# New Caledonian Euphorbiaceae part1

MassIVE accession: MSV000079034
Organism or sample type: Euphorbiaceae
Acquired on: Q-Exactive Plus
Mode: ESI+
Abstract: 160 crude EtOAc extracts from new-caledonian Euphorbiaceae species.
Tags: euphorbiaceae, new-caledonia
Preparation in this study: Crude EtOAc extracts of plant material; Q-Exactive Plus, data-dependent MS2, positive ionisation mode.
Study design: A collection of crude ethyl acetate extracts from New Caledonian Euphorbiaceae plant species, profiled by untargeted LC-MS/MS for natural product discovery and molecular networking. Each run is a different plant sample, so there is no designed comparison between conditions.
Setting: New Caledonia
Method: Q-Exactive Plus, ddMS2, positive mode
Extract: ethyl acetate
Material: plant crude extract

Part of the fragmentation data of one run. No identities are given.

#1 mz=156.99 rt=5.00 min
| m/z | rel. int. |
|---|---|
| 133.9745 | 23 |
| 125.0025 | 43 |
| 115.9642 | 100 |
| 113.9638 | 2 |
| 110.0715 | 3 |
| 106.9922 | 27 |
| 97.0079 | 13 |
| 92.9484 | 10 |
| 78.9975 | 5 |
| 74.9380 | 29 |

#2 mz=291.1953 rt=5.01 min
| m/z | rel. int. |
|---|---|
| 273.1848 | 96 |
| 245.1894 | 75 |
| 161.0960 | 95 |
| 147.0803 | 58 |
| 135.0806 | 54 |
| 133.1012 | 100 |
| 107.0857 | 68 |
| 81.0705 | 65 |
| 71.0861 | 55 |
| 63.8955 | 63 |

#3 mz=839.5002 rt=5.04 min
| m/z | rel. int. |
|---|---|
| 839.4998 | 100 |
| 812.5078 | 9 |
| 811.5045 | 21 |
| 712.4358 | 9 |
| 645.3948 | 9 |
| 632.3742 | 20 |
| 601.3307 | 9 |
| 573.3398 | 8 |
| 519.2972 | 7 |
| 518.2950 | 40 |

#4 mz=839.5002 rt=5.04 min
| m/z | rel. int. |
|---|---|
| 839.5001 | 100 |
| 812.5103 | 24 |
| 811.5042 | 26 |
| 645.3948 | 16 |
| 633.3773 | 15 |
| 632.3750 | 25 |
| 601.3316 | 13 |
| 573.3363 | 13 |
| 519.2980 | 24 |
| 518.2949 | 60 |

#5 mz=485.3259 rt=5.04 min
| m/z | rel. int. |
|---|---|
| 485.3287 | 100 |
| 201.1628 | 43 |
| 159.1172 | 45 |
| 133.1011 | 64 |
| 121.1013 | 69 |
| 109.1012 | 43 |
| 107.0859 | 44 |
| 95.0859 | 58 |
| 81.0703 | 61 |
| 63.8901 | 47 |

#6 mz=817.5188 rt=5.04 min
| m/z | rel. int. |
|---|---|
| 435.2571 | 4 |
| 407.2655 | 13 |
| 336.1912 | 6 |
| 308.1967 | 11 |
| 256.1654 | 13 |
| 156.1017 | 3 |
| 129.0660 | 3 |
| 128.1071 | 4 |
| 101.1156 | 3 |
| 100.1124 | 100 |

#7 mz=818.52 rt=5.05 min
| m/z | rel. int. |
|---|---|
| 435.2562 | 3 |
| 408.2690 | 4 |
| 407.2652 | 9 |
| 336.1903 | 5 |
| 309.1999 | 3 |
| 308.1965 | 11 |
| 256.1653 | 11 |
| 128.1070 | 5 |
| 101.1156 | 9 |
| 100.1124 | 100 |

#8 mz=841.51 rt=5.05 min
| m/z | rel. int. |
|---|---|
| 841.5060 | 100 |
| 813.5107 | 21 |
| 812.5084 | 38 |
| 646.3975 | 17 |
| 633.3771 | 28 |
| 602.3339 | 19 |
| 574.3403 | 16 |
| 520.3017 | 18 |
| 519.2985 | 61 |
| 518.2953 | 38 |

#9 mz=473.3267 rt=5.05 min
| m/z | rel. int. |
|---|---|
| 177.1637 | 65 |
| 137.1326 | 34 |
| 135.1170 | 44 |
| 133.1013 | 33 |
| 127.1119 | 28 |
| 121.1014 | 75 |
| 109.1015 | 87 |
| 107.0859 | 63 |
| 95.0860 | 100 |
| 81.0704 | 42 |

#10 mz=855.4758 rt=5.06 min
| m/z | rel. int. |
|---|---|
| 855.4763 | 100 |
| 827.4730 | 13 |
| 728.4101 | 6 |
| 661.3721 | 9 |
| 648.3436 | 2 |
| 617.3106 | 2 |
| 561.3411 | 9 |
| 534.2712 | 16 |
| 513.2741 | 3 |
| 460.2919 | 6 |

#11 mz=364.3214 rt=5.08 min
| m/z | rel. int. |
|---|---|
| 364.3212 | 30 |
| 272.2585 | 35 |
| 257.2672 | 6 |
| 256.2635 | 53 |
| 242.2480 | 12 |
| 118.0863 | 6 |
| 102.0917 | 5 |
| 92.0581 | 5 |
| 91.0547 | 100 |
| 88.0762 | 8 |

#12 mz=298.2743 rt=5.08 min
| m/z | rel. int. |
|---|---|
| 280.2636 | 100 |
| 250.2529 | 39 |
| 109.1016 | 37 |
| 95.0861 | 69 |
| 93.0704 | 46 |
| 83.0861 | 46 |
| 81.0705 | 69 |
| 69.0705 | 66 |
| 67.0550 | 60 |
| 55.0550 | 36 |

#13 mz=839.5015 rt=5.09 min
| m/z | rel. int. |
|---|---|
| 839.5007 | 100 |
| 812.5090 | 6 |
| 811.5052 | 24 |
| 712.4352 | 8 |
| 645.3976 | 12 |
| 633.3811 | 5 |
| 632.3759 | 17 |
| 601.3318 | 12 |
| 573.3384 | 8 |
| 518.2958 | 34 |

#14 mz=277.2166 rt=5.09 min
| m/z | rel. int. |
|---|---|
| 277.2162 | 33 |
| 135.1170 | 51 |
| 121.1014 | 54 |
| 109.1016 | 32 |
| 107.0859 | 60 |
| 95.0859 | 48 |
| 93.0704 | 100 |
| 81.0704 | 66 |
| 79.0548 | 42 |
| 67.0549 | 43 |

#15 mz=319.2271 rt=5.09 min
| m/z | rel. int. |
|---|---|
| 319.2269 | 75 |
| 301.2163 | 4 |
| 152.1150 | 7 |
| 151.1118 | 100 |
| 137.0960 | 10 |
| 135.0806 | 7 |
| 123.1170 | 36 |
| 109.1016 | 8 |
| 81.0704 | 7 |
| 60.0451 | 9 |

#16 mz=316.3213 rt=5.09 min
| m/z | rel. int. |
|---|---|
| 316.3211 | 100 |
| 106.0866 | 82 |
| 95.0859 | 7 |
| 88.0762 | 34 |
| 85.1017 | 17 |
| 81.0704 | 7 |
| 71.0862 | 23 |
| 70.0658 | 10 |
| 60.0451 | 46 |
| 57.0706 | 29 |

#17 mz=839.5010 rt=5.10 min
| m/z | rel. int. |
|---|---|
| 839.4999 | 100 |
| 812.5079 | 23 |
| 811.5054 | 25 |
| 645.3959 | 13 |
| 633.3774 | 13 |
| 632.3747 | 28 |
| 601.3309 | 17 |
| 573.3366 | 14 |
| 519.2977 | 25 |
| 518.2953 | 58 |

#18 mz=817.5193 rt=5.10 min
| m/z | rel. int. |
|---|---|
| 435.2587 | 4 |
| 407.2655 | 11 |
| 336.1909 | 6 |
| 308.1967 | 11 |
| 256.1654 | 12 |
| 225.1240 | 3 |
| 129.0660 | 3 |
| 128.1073 | 5 |
| 101.1156 | 4 |
| 100.1124 | 100 |

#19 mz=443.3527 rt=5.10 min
| m/z | rel. int. |
|---|---|
| 191.1796 | 59 |
| 189.1637 | 100 |
| 175.1480 | 96 |
| 137.1325 | 47 |
| 135.1167 | 52 |
| 123.1169 | 43 |
| 121.1015 | 47 |
| 109.1014 | 57 |
| 95.0859 | 91 |
| 81.0704 | 63 |

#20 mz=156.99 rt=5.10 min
| m/z | rel. int. |
|---|---|
| 133.9747 | 24 |
| 125.0027 | 37 |
| 116.9718 | 3 |
| 115.9643 | 100 |
| 110.0714 | 2 |
| 106.9923 | 24 |
| 97.0080 | 11 |
| 92.9485 | 10 |
| 78.9975 | 4 |
| 74.9381 | 29 |

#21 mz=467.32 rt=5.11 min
| m/z | rel. int. |
|---|---|
| 467.3184 | 100 |
| 187.1482 | 53 |
| 173.1324 | 54 |
| 161.1321 | 55 |
| 135.1168 | 47 |
| 121.1013 | 60 |
| 119.0857 | 60 |
| 109.1013 | 59 |
| 107.0859 | 52 |
| 95.0859 | 51 |

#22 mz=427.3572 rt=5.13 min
| m/z | rel. int. |
|---|---|
| 149.1324 | 25 |
| 147.1167 | 22 |
| 137.1325 | 84 |
| 135.1168 | 29 |
| 123.1169 | 42 |
| 121.1014 | 30 |
| 109.1014 | 52 |
| 107.0858 | 23 |
| 95.0859 | 100 |
| 81.0704 | 69 |

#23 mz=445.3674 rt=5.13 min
| m/z | rel. int. |
|---|---|
| 201.1638 | 55 |
| 191.1795 | 56 |
| 175.1481 | 51 |
| 161.1324 | 55 |
| 135.1169 | 61 |
| 121.1014 | 61 |
| 109.1015 | 62 |
| 107.0858 | 55 |
| 95.0860 | 100 |
| 81.0704 | 55 |

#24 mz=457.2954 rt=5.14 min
| m/z | rel. int. |
|---|---|
| 457.2941 | 25 |
| 412.2931 | 19 |
| 411.2892 | 100 |
| 365.2834 | 13 |
| 303.1953 | 29 |
| 135.1168 | 15 |
| 121.1012 | 12 |
| 109.1014 | 13 |
| 107.0860 | 8 |
| 95.0859 | 12 |

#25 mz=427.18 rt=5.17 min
| m/z | rel. int. |
|---|---|
| 409.1643 | 57 |
| 392.1571 | 13 |
| 391.1539 | 71 |
| 381.1698 | 34 |
| 365.1745 | 40 |
| 364.1624 | 17 |
| 363.1588 | 100 |
| 309.1118 | 23 |
| 205.0858 | 21 |
| 177.0909 | 25 |

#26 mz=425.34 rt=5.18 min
| m/z | rel. int. |
|---|---|
| 425.3416 | 94 |
| 205.1585 | 100 |
| 135.1168 | 26 |
| 133.1011 | 25 |
| 121.1012 | 32 |
| 119.0856 | 25 |
| 109.1014 | 33 |
| 107.0856 | 26 |
| 95.0859 | 39 |
| 81.0704 | 26 |

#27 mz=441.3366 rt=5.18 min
| m/z | rel. int. |
|---|---|
| 215.1430 | 20 |
| 149.1323 | 13 |
| 137.1325 | 99 |
| 135.1169 | 14 |
| 123.1169 | 44 |
| 121.1014 | 16 |
| 109.1014 | 42 |
| 95.0859 | 100 |
| 81.0704 | 66 |
| 69.0705 | 16 |

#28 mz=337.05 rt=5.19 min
| m/z | rel. int. |
|---|---|
| 337.0471 | 100 |
| 323.0273 | 9 |
| 322.0237 | 86 |
| 305.0211 | 8 |
| 301.0705 | 3 |
| 287.0547 | 4 |
| 277.0261 | 11 |
| 273.0754 | 3 |
| 259.0601 | 4 |
| 255.0649 | 4 |

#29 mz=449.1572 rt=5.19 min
| m/z | rel. int. |
|---|---|
| 449.1573 | 100 |
| 159.1167 | 28 |
| 145.1012 | 31 |
| 121.1013 | 40 |
| 119.0855 | 29 |
| 109.1013 | 42 |
| 107.0857 | 40 |
| 95.0859 | 72 |
| 81.0704 | 48 |
| 67.0548 | 38 |

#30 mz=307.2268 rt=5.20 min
| m/z | rel. int. |
|---|---|
| 289.2160 | 100 |
| 261.2212 | 88 |
| 243.2106 | 95 |
| 191.1432 | 36 |
| 187.1481 | 31 |
| 165.1275 | 31 |
| 163.1117 | 31 |
| 151.1118 | 34 |
| 121.1012 | 30 |
| 97.1016 | 37 |

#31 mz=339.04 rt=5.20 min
| m/z | rel. int. |
|---|---|
| 339.0447 | 100 |
| 325.0245 | 9 |
| 324.0211 | 80 |
| 323.0272 | 23 |
| 307.0184 | 9 |
| 287.0541 | 4 |
| 279.0229 | 10 |
| 273.0763 | 4 |
| 259.0598 | 4 |
| 255.0651 | 4 |

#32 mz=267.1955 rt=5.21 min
| m/z | rel. int. |
|---|---|
| 151.1117 | 25 |
| 135.0805 | 13 |
| 133.1013 | 8 |
| 99.0808 | 40 |
| 93.0703 | 9 |
| 83.0861 | 8 |
| 81.0704 | 10 |
| 71.0861 | 100 |
| 69.0705 | 8 |
| 67.0547 | 9 |

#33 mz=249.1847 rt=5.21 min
| m/z | rel. int. |
|---|---|
| 249.1848 | 45 |
| 167.1065 | 39 |
| 151.1116 | 55 |
| 137.0960 | 20 |
| 135.0805 | 16 |
| 133.1012 | 15 |
| 99.0808 | 59 |
| 93.0702 | 16 |
| 81.0339 | 19 |
| 71.0861 | 100 |

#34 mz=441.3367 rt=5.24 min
| m/z | rel. int. |
|---|---|
| 189.1637 | 23 |
| 149.1324 | 21 |
| 137.1326 | 86 |
| 135.1169 | 26 |
| 123.1171 | 46 |
| 121.1015 | 28 |
| 109.1014 | 53 |
| 107.0859 | 27 |
| 95.0860 | 100 |
| 81.0704 | 71 |

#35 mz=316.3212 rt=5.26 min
| m/z | rel. int. |
|---|---|
| 316.3211 | 100 |
| 298.3100 | 3 |
| 107.0905 | 2 |
| 106.0866 | 70 |
| 88.0762 | 30 |
| 85.1017 | 7 |
| 71.0862 | 12 |
| 70.0658 | 9 |
| 60.0451 | 3 |
| 57.0706 | 15 |

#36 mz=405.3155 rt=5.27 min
| m/z | rel. int. |
|---|---|
| 405.3155 | 100 |
| 187.1482 | 38 |
| 185.1327 | 51 |
| 147.1169 | 40 |
| 133.1013 | 41 |
| 121.1014 | 35 |
| 119.0858 | 39 |
| 109.1016 | 35 |
| 107.0859 | 41 |
| 95.0860 | 36 |

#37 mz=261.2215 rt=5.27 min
| m/z | rel. int. |
|---|---|
| 261.2210 | 79 |
| 243.2108 | 62 |
| 163.1480 | 55 |
| 149.1325 | 75 |
| 135.1169 | 81 |
| 121.1014 | 92 |
| 107.0858 | 89 |
| 95.0859 | 71 |
| 93.0703 | 100 |
| 81.0704 | 73 |

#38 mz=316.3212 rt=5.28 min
| m/z | rel. int. |
|---|---|
| 316.3210 | 100 |
| 107.0902 | 7 |
| 106.0865 | 100 |
| 89.0793 | 4 |
| 88.0761 | 46 |
| 85.1017 | 11 |
| 71.0861 | 17 |
| 70.0658 | 14 |
| 60.0451 | 6 |
| 57.0706 | 22 |

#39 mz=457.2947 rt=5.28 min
| m/z | rel. int. |
|---|---|
| 411.2887 | 100 |
| 370.2496 | 62 |
| 369.2419 | 23 |
| 365.2839 | 24 |
| 341.2102 | 24 |
| 121.1012 | 27 |
| 109.1013 | 26 |
| 107.0857 | 28 |
| 95.0858 | 35 |
| 81.0703 | 26 |

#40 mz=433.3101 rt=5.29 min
| m/z | rel. int. |
|---|---|
| 433.3106 | 92 |
| 215.1792 | 60 |
| 199.1482 | 74 |
| 185.1327 | 67 |
| 173.1324 | 71 |
| 171.1167 | 59 |
| 121.1014 | 69 |
| 119.0858 | 100 |
| 107.0859 | 62 |
| 95.0860 | 73 |

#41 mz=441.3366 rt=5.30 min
| m/z | rel. int. |
|---|---|
| 149.1324 | 31 |
| 137.1324 | 71 |
| 133.1012 | 31 |
| 123.1170 | 50 |
| 121.1013 | 48 |
| 109.1014 | 66 |
| 107.0859 | 38 |
| 95.0859 | 100 |
| 81.0704 | 65 |
| 63.9312 | 32 |

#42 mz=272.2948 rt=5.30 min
| m/z | rel. int. |
|---|---|
| 272.2945 | 100 |
| 145.1013 | 7 |
| 109.1016 | 5 |
| 107.0859 | 5 |
| 95.0860 | 8 |
| 85.1016 | 21 |
| 81.0703 | 7 |
| 71.0861 | 30 |
| 62.0607 | 76 |
| 57.0706 | 43 |

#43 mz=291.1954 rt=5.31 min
| m/z | rel. int. |
|---|---|
| 145.1011 | 37 |
| 131.0857 | 43 |
| 117.0701 | 42 |
| 105.0702 | 35 |
| 95.0859 | 37 |
| 93.0703 | 41 |
| 91.0547 | 69 |
| 81.0703 | 57 |
| 67.0549 | 50 |
| 57.0342 | 100 |

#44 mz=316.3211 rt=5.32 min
| m/z | rel. int. |
|---|---|
| 316.3208 | 100 |
| 298.3085 | 3 |
| 255.2315 | 7 |
| 106.0865 | 76 |
| 88.0761 | 46 |
| 85.1017 | 7 |
| 71.0860 | 11 |
| 70.0658 | 11 |
| 60.0450 | 7 |
| 57.0706 | 18 |

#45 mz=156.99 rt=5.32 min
| m/z | rel. int. |
|---|---|
| 133.9747 | 23 |
| 125.0026 | 30 |
| 116.9733 | 2 |
| 115.9643 | 100 |
| 110.0716 | 2 |
| 106.9922 | 19 |
| 97.0079 | 9 |
| 92.9485 | 10 |
| 78.9975 | 3 |
| 74.9381 | 30 |

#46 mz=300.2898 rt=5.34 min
| m/z | rel. int. |
|---|---|
| 300.2897 | 100 |
| 282.2796 | 8 |
| 145.1013 | 6 |
| 104.0709 | 64 |
| 95.0859 | 7 |
| 85.1016 | 7 |
| 81.0704 | 6 |
| 71.0861 | 13 |
| 58.0658 | 36 |
| 57.0706 | 18 |

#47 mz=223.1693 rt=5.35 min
| m/z | rel. int. |
|---|---|
| 177.1637 | 49 |
| 137.1324 | 37 |
| 121.1013 | 85 |
| 107.0858 | 56 |
| 95.0859 | 100 |
| 93.0703 | 58 |
| 81.0704 | 87 |
| 79.0547 | 37 |
| 69.0705 | 48 |
| 67.0549 | 65 |

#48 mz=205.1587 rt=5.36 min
| m/z | rel. int. |
|---|---|
| 205.1586 | 100 |
| 187.1480 | 40 |
| 145.1011 | 24 |
| 131.0856 | 27 |
| 121.1013 | 36 |
| 107.0858 | 26 |
| 95.0859 | 27 |
| 93.0702 | 23 |
| 81.0704 | 33 |
| 67.0548 | 26 |

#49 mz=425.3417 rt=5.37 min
| m/z | rel. int. |
|---|---|
| 189.1640 | 52 |
| 161.1325 | 100 |
| 147.1169 | 67 |
| 135.1169 | 62 |
| 133.1013 | 78 |
| 121.1013 | 72 |
| 109.1015 | 72 |
| 107.0859 | 54 |
| 95.0860 | 96 |
| 81.0704 | 54 |

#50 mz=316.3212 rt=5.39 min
| m/z | rel. int. |
|---|---|
| 316.3211 | 100 |
| 299.3139 | 1 |
| 298.3105 | 10 |
| 106.0866 | 10 |
| 102.0916 | 3 |
| 88.0762 | 10 |
| 85.1018 | 1 |
| 71.0862 | 2 |
| 70.0657 | 4 |
| 57.0706 | 3 |

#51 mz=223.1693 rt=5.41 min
| m/z | rel. int. |
|---|---|
| 177.9562 | 47 |
| 177.1637 | 48 |
| 155.9746 | 76 |
| 121.1013 | 84 |
| 107.0858 | 59 |
| 95.0859 | 100 |
| 93.0703 | 60 |
| 81.0704 | 98 |
| 69.0704 | 47 |
| 67.0549 | 59 |

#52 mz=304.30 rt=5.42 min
| m/z | rel. int. |
|---|---|
| 304.2998 | 75 |
| 245.1511 | 6 |
| 213.2402 | 6 |
| 212.2373 | 64 |
| 149.1326 | 2 |
| 92.0580 | 5 |
| 91.0547 | 100 |
| 63.9374 | 3 |
| 63.9336 | 5 |
| 58.0658 | 34 |

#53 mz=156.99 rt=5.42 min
| m/z | rel. int. |
|---|---|
| 133.9747 | 23 |
| 125.0027 | 28 |
| 116.9719 | 2 |
| 115.9643 | 100 |
| 110.0716 | 2 |
| 106.9923 | 18 |
| 97.0080 | 8 |
| 92.9485 | 10 |
| 78.9976 | 3 |
| 74.9381 | 30 |

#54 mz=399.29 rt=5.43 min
| m/z | rel. int. |
|---|---|
| 191.1068 | 34 |
| 175.1481 | 32 |
| 173.0962 | 36 |
| 133.1012 | 39 |
| 113.0964 | 100 |
| 109.1015 | 36 |
| 95.0860 | 33 |
| 85.0653 | 36 |
| 81.0705 | 44 |
| 57.0342 | 83 |

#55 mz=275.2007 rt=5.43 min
| m/z | rel. int. |
|---|---|
| 275.2006 | 87 |
| 147.1168 | 64 |
| 145.1011 | 28 |
| 133.1013 | 100 |
| 119.0857 | 51 |
| 105.0702 | 74 |
| 95.0859 | 27 |
| 93.0703 | 27 |
| 91.0547 | 40 |
| 81.0704 | 35 |

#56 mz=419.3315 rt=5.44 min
| m/z | rel. int. |
|---|---|
| 419.3310 | 100 |
| 175.1481 | 75 |
| 173.1326 | 45 |
| 159.1168 | 43 |
| 147.1167 | 43 |
| 133.1013 | 61 |
| 121.1013 | 45 |
| 109.1015 | 53 |
| 107.0860 | 51 |
| 95.0859 | 54 |

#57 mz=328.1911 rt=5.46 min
| m/z | rel. int. |
|---|---|
| 328.1908 | 36 |
| 310.1802 | 18 |
| 242.1178 | 3 |
| 240.1019 | 3 |
| 228.1014 | 4 |
| 214.0863 | 7 |
| 201.0740 | 8 |
| 200.0707 | 100 |
| 188.0705 | 4 |
| 74.0607 | 11 |

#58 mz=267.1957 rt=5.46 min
| m/z | rel. int. |
|---|---|
| 203.1796 | 54 |
| 147.1169 | 37 |
| 133.1013 | 100 |
| 119.0858 | 68 |
| 93.0704 | 22 |
| 91.0546 | 39 |
| 81.0705 | 23 |
| 79.0548 | 23 |
| 69.0705 | 66 |
| 67.0549 | 20 |

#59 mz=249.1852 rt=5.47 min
| m/z | rel. int. |
|---|---|
| 203.1795 | 100 |
| 147.1168 | 42 |
| 137.0598 | 31 |
| 133.1013 | 90 |
| 119.0858 | 62 |
| 105.0703 | 18 |
| 91.0547 | 31 |
| 81.0704 | 22 |
| 69.0705 | 18 |
| 67.0549 | 17 |

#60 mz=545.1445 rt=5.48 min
| m/z | rel. int. |
|---|---|
| 487.1019 | 60 |
| 471.1075 | 44 |
| 470.0994 | 25 |
| 460.1117 | 26 |
| 459.1071 | 100 |
| 456.0831 | 21 |
| 445.0911 | 31 |
| 441.0991 | 15 |
| 429.0992 | 25 |
| 427.0807 | 28 |

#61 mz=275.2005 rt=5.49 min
| m/z | rel. int. |
|---|---|
| 275.2003 | 90 |
| 159.1167 | 26 |
| 147.1167 | 73 |
| 145.1010 | 25 |
| 133.1011 | 100 |
| 119.0856 | 82 |
| 105.0701 | 78 |
| 95.0859 | 26 |
| 91.0546 | 46 |
| 81.0704 | 37 |

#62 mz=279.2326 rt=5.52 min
| m/z | rel. int. |
|---|---|
| 149.0236 | 15 |
| 123.1172 | 24 |
| 121.1016 | 16 |
| 109.1018 | 45 |
| 95.0862 | 93 |
| 93.0705 | 18 |
| 83.0862 | 16 |
| 81.0706 | 100 |
| 69.0706 | 19 |
| 67.0550 | 78 |

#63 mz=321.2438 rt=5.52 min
| m/z | rel. int. |
|---|---|
| 261.2223 | 40 |
| 135.1174 | 50 |
| 121.1018 | 76 |
| 109.1019 | 43 |
| 107.0863 | 55 |
| 95.0863 | 97 |
| 93.0706 | 78 |
| 81.0707 | 100 |
| 79.0551 | 42 |
| 67.0551 | 66 |

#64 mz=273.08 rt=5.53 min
| m/z | rel. int. |
|---|---|
| 273.0762 | 100 |
| 259.0567 | 2 |
| 258.0528 | 21 |
| 257.0454 | 1 |
| 255.2120 | 2 |
| 187.1482 | 1 |
| 159.1173 | 1 |
| 105.0702 | 1 |
| 95.0861 | 1 |
| 81.0705 | 1 |

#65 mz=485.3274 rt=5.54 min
| m/z | rel. int. |
|---|---|
| 233.1540 | 99 |
| 205.1591 | 52 |
| 189.1640 | 47 |
| 187.1485 | 58 |
| 163.1484 | 42 |
| 161.1325 | 43 |
| 159.1172 | 100 |
| 133.1015 | 56 |
| 121.1017 | 42 |
| 95.0861 | 44 |

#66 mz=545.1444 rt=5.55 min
| m/z | rel. int. |
|---|---|
| 487.1020 | 61 |
| 471.1064 | 41 |
| 470.0986 | 19 |
| 460.1099 | 27 |
| 459.1070 | 100 |
| 456.0821 | 19 |
| 445.0914 | 27 |
| 444.0821 | 15 |
| 429.0984 | 21 |
| 427.0809 | 23 |

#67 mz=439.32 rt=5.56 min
| m/z | rel. int. |
|---|---|
| 187.1483 | 77 |
| 159.1168 | 60 |
| 135.1169 | 62 |
| 133.1011 | 66 |
| 121.1014 | 87 |
| 119.0857 | 62 |
| 109.1015 | 68 |
| 107.0858 | 75 |
| 95.0859 | 100 |
| 81.0703 | 64 |

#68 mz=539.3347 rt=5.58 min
| m/z | rel. int. |
|---|---|
| 539.3352 | 100 |
| 428.0250 | 1 |
| 357.6710 | 1 |
| 160.1938 | 1 |
| 159.1908 | 1 |
| 121.1011 | 1 |
| 100.0510 | 1 |
| 95.0857 | 2 |
| 81.0704 | 2 |
| 67.0549 | 2 |

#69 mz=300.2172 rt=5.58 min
| m/z | rel. int. |
|---|---|
| 177.1637 | 98 |
| 137.1325 | 56 |
| 135.1168 | 52 |
| 121.1013 | 100 |
| 109.1014 | 41 |
| 107.0858 | 56 |
| 95.0859 | 88 |
| 93.0702 | 41 |
| 81.0704 | 72 |
| 67.0548 | 46 |

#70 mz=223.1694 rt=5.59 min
| m/z | rel. int. |
|---|---|
| 177.1639 | 43 |
| 121.1014 | 84 |
| 107.0859 | 66 |
| 95.0860 | 99 |
| 93.0704 | 72 |
| 81.0704 | 100 |
| 79.0548 | 46 |
| 69.0705 | 55 |
| 67.0549 | 73 |
| 55.0550 | 38 |

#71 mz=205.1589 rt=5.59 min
| m/z | rel. int. |
|---|---|
| 205.1586 | 100 |
| 187.1481 | 40 |
| 131.0856 | 31 |
| 121.1013 | 46 |
| 107.0858 | 30 |
| 107.0494 | 28 |
| 95.0859 | 30 |
| 93.0703 | 29 |
| 81.0704 | 33 |
| 67.0549 | 30 |

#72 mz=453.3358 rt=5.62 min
| m/z | rel. int. |
|---|---|
| 205.1587 | 63 |
| 201.1636 | 100 |
| 189.1637 | 38 |
| 187.1479 | 58 |
| 133.1012 | 36 |
| 121.1014 | 40 |
| 119.0857 | 45 |
| 109.1014 | 41 |
| 107.0857 | 39 |
| 95.0859 | 43 |

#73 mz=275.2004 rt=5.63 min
| m/z | rel. int. |
|---|---|
| 275.2002 | 100 |
| 147.1166 | 77 |
| 133.1011 | 79 |
| 119.0855 | 65 |
| 107.0857 | 31 |
| 105.0701 | 83 |
| 93.0701 | 35 |
| 91.0545 | 44 |
| 81.0703 | 31 |
| 79.0547 | 31 |

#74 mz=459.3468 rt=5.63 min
| m/z | rel. int. |
|---|---|
| 459.3469 | 85 |
| 423.3254 | 75 |
| 191.1792 | 100 |
| 189.1634 | 28 |
| 149.1324 | 26 |
| 135.1168 | 48 |
| 121.1013 | 40 |
| 109.1012 | 41 |
| 107.0857 | 30 |
| 95.0858 | 54 |

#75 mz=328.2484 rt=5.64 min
| m/z | rel. int. |
|---|---|
| 121.1011 | 23 |
| 109.1011 | 28 |
| 95.0858 | 35 |
| 93.0368 | 21 |
| 81.0702 | 30 |
| 74.0605 | 100 |
| 69.0701 | 23 |
| 67.0548 | 12 |
| 60.0450 | 24 |
| 57.0705 | 21 |

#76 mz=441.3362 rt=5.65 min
| m/z | rel. int. |
|---|---|
| 189.1636 | 100 |
| 187.1479 | 31 |
| 175.1481 | 73 |
| 161.1322 | 31 |
| 149.1323 | 29 |
| 135.1168 | 32 |
| 121.1013 | 31 |
| 109.1013 | 33 |
| 95.0859 | 49 |
| 81.0704 | 34 |

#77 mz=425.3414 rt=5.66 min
| m/z | rel. int. |
|---|---|
| 203.1794 | 46 |
| 189.1637 | 39 |
| 147.1169 | 43 |
| 133.1012 | 50 |
| 121.1014 | 74 |
| 119.0858 | 44 |
| 109.1015 | 78 |
| 107.0859 | 63 |
| 95.0859 | 100 |
| 81.0704 | 48 |

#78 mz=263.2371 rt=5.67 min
| m/z | rel. int. |
|---|---|
| 263.2369 | 25 |
| 245.2263 | 24 |
| 123.1171 | 26 |
| 121.1014 | 24 |
| 109.1015 | 65 |
| 95.0859 | 99 |
| 93.0703 | 25 |
| 83.0860 | 21 |
| 81.0704 | 100 |
| 67.0549 | 62 |

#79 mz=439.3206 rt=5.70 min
| m/z | rel. int. |
|---|---|
| 203.1792 | 47 |
| 189.1636 | 69 |
| 147.1167 | 39 |
| 135.1167 | 38 |
| 133.1011 | 43 |
| 121.1012 | 70 |
| 109.1013 | 66 |
| 107.0857 | 68 |
| 95.0858 | 100 |
| 81.0703 | 43 |

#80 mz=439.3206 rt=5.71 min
| m/z | rel. int. |
|---|---|
| 203.1800 | 34 |
| 189.1642 | 54 |
| 147.1172 | 36 |
| 135.1172 | 36 |
| 133.1016 | 39 |
| 121.1016 | 70 |
| 109.1017 | 61 |
| 107.0861 | 67 |
| 95.0862 | 100 |
| 81.0706 | 38 |

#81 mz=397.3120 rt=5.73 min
| m/z | rel. int. |
|---|---|
| 203.1801 | 21 |
| 191.1802 | 25 |
| 161.1330 | 100 |
| 147.1174 | 69 |
| 135.1174 | 27 |
| 133.1017 | 24 |
| 121.1018 | 34 |
| 109.1018 | 26 |
| 107.0863 | 21 |
| 95.0863 | 36 |

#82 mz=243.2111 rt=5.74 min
| m/z | rel. int. |
|---|---|
| 243.2111 | 100 |
| 201.1640 | 25 |
| 187.1484 | 29 |
| 173.1328 | 24 |
| 149.1327 | 21 |
| 147.1170 | 22 |
| 145.1015 | 21 |
| 119.0859 | 27 |
| 107.0860 | 26 |
| 105.0704 | 22 |

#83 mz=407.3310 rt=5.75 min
| m/z | rel. int. |
|---|---|
| 201.1637 | 71 |
| 189.1637 | 63 |
| 187.1481 | 100 |
| 133.1011 | 43 |
| 131.0856 | 67 |
| 121.1013 | 39 |
| 109.1014 | 39 |
| 107.0858 | 48 |
| 95.0859 | 59 |
| 81.0704 | 41 |

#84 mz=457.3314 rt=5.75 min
| m/z | rel. int. |
|---|---|
| 187.1481 | 34 |
| 177.1637 | 54 |
| 149.1325 | 37 |
| 147.1171 | 34 |
| 135.1168 | 41 |
| 133.1015 | 41 |
| 121.1015 | 77 |
| 109.1016 | 87 |
| 107.0858 | 48 |
| 95.0860 | 100 |

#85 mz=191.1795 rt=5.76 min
| m/z | rel. int. |
|---|---|
| 191.1794 | 100 |
| 149.1325 | 16 |
| 135.1169 | 63 |
| 121.1013 | 76 |
| 109.1014 | 35 |
| 107.0858 | 36 |
| 95.0859 | 70 |
| 93.0703 | 20 |
| 83.0860 | 14 |
| 69.0705 | 25 |

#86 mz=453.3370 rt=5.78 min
| m/z | rel. int. |
|---|---|
| 201.1631 | 29 |
| 187.1481 | 31 |
| 137.1326 | 80 |
| 123.1170 | 52 |
| 121.1014 | 25 |
| 109.1014 | 56 |
| 107.0858 | 29 |
| 95.0859 | 100 |
| 83.0861 | 27 |
| 81.0704 | 63 |

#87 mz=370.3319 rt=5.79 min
| m/z | rel. int. |
|---|---|
| 298.2735 | 8 |
| 280.2631 | 16 |
| 116.1072 | 47 |
| 109.1015 | 7 |
| 95.0859 | 13 |
| 83.0860 | 6 |
| 81.0704 | 12 |
| 69.0705 | 6 |
| 67.0549 | 7 |
| 60.0451 | 100 |

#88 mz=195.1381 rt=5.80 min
| m/z | rel. int. |
|---|---|
| 159.1168 | 30 |
| 135.1168 | 54 |
| 133.1013 | 35 |
| 107.0859 | 31 |
| 95.0859 | 47 |
| 93.0703 | 65 |
| 81.0704 | 100 |
| 81.0340 | 41 |
| 79.0548 | 35 |
| 67.0549 | 57 |

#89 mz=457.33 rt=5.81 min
| m/z | rel. int. |
|---|---|
| 149.1323 | 61 |
| 147.1165 | 43 |
| 135.1168 | 51 |
| 133.1012 | 47 |
| 127.1119 | 70 |
| 121.1012 | 69 |
| 119.0856 | 48 |
| 109.1013 | 100 |
| 107.0858 | 60 |
| 95.0858 | 96 |

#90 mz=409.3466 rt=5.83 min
| m/z | rel. int. |
|---|---|
| 205.1587 | 59 |
| 203.1794 | 100 |
| 177.1637 | 77 |
| 175.1482 | 39 |
| 163.1481 | 39 |
| 149.1324 | 61 |
| 121.1013 | 57 |
| 109.1014 | 47 |
| 107.0858 | 57 |
| 95.0859 | 77 |

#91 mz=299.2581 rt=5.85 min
| m/z | rel. int. |
|---|---|
| 121.1012 | 44 |
| 109.1013 | 52 |
| 97.1015 | 84 |
| 95.0859 | 84 |
| 83.0860 | 88 |
| 81.0704 | 80 |
| 69.0704 | 100 |
| 67.0549 | 32 |
| 57.0705 | 36 |
| 55.0549 | 44 |

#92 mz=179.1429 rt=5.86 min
| m/z | rel. int. |
|---|---|
| 179.1429 | 81 |
| 119.0857 | 46 |
| 97.0651 | 43 |
| 95.0859 | 88 |
| 93.0703 | 45 |
| 91.0546 | 42 |
| 83.0496 | 34 |
| 81.0704 | 100 |
| 79.0547 | 56 |
| 67.0548 | 84 |

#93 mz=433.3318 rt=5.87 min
| m/z | rel. int. |
|---|---|
| 191.1794 | 100 |
| 189.1639 | 40 |
| 147.1167 | 41 |
| 133.1013 | 42 |
| 121.1013 | 31 |
| 119.0857 | 43 |
| 109.1014 | 41 |
| 107.0859 | 34 |
| 95.0859 | 53 |
| 81.0703 | 30 |

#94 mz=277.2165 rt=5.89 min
| m/z | rel. int. |
|---|---|
| 149.1325 | 20 |
| 135.1169 | 38 |
| 121.1013 | 40 |
| 107.0858 | 58 |
| 95.0859 | 30 |
| 93.0703 | 100 |
| 81.0704 | 44 |
| 79.0548 | 49 |
| 69.0705 | 22 |
| 67.0548 | 25 |

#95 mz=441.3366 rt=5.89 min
| m/z | rel. int. |
|---|---|
| 189.1636 | 72 |
| 161.1324 | 96 |
| 159.1167 | 80 |
| 147.1167 | 65 |
| 135.1168 | 67 |
| 121.1013 | 75 |
| 109.1014 | 73 |
| 107.0858 | 60 |
| 95.0859 | 100 |
| 81.0703 | 60 |

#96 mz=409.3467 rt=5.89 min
| m/z | rel. int. |
|---|---|
| 203.1795 | 100 |
| 189.1638 | 39 |
| 163.1482 | 38 |
| 149.1326 | 45 |
| 135.0806 | 38 |
| 121.1014 | 50 |
| 109.1015 | 46 |
| 107.0859 | 46 |
| 95.0860 | 78 |
| 81.0704 | 42 |

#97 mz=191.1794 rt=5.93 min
| m/z | rel. int. |
|---|---|
| 191.1794 | 100 |
| 149.1324 | 17 |
| 135.1168 | 61 |
| 121.1013 | 69 |
| 109.1014 | 33 |
| 107.0858 | 35 |
| 95.0859 | 65 |
| 93.0703 | 19 |
| 83.0860 | 14 |
| 69.0705 | 25 |

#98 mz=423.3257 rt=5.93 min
| m/z | rel. int. |
|---|---|
| 187.1481 | 66 |
| 161.1325 | 68 |
| 159.1169 | 100 |
| 147.1167 | 64 |
| 145.1011 | 79 |
| 133.1012 | 88 |
| 121.1013 | 83 |
| 109.1014 | 79 |
| 107.0858 | 75 |
| 95.0859 | 99 |

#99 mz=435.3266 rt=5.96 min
| m/z | rel. int. |
|---|---|
| 435.3267 | 56 |
| 201.1638 | 87 |
| 187.1483 | 55 |
| 175.1482 | 54 |
| 159.1168 | 60 |
| 133.1013 | 83 |
| 121.1014 | 88 |
| 109.1015 | 84 |
| 107.0859 | 72 |
| 95.0860 | 100 |

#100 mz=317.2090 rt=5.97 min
| m/z | rel. int. |
|---|---|
| 317.2085 | 100 |
| 150.0550 | 5 |
| 137.1032 | 6 |
| 106.0863 | 10 |
| 97.9916 | 9 |
| 95.1280 | 4 |
| 95.0861 | 7 |
| 88.0760 | 9 |
| 56.9654 | 12 |
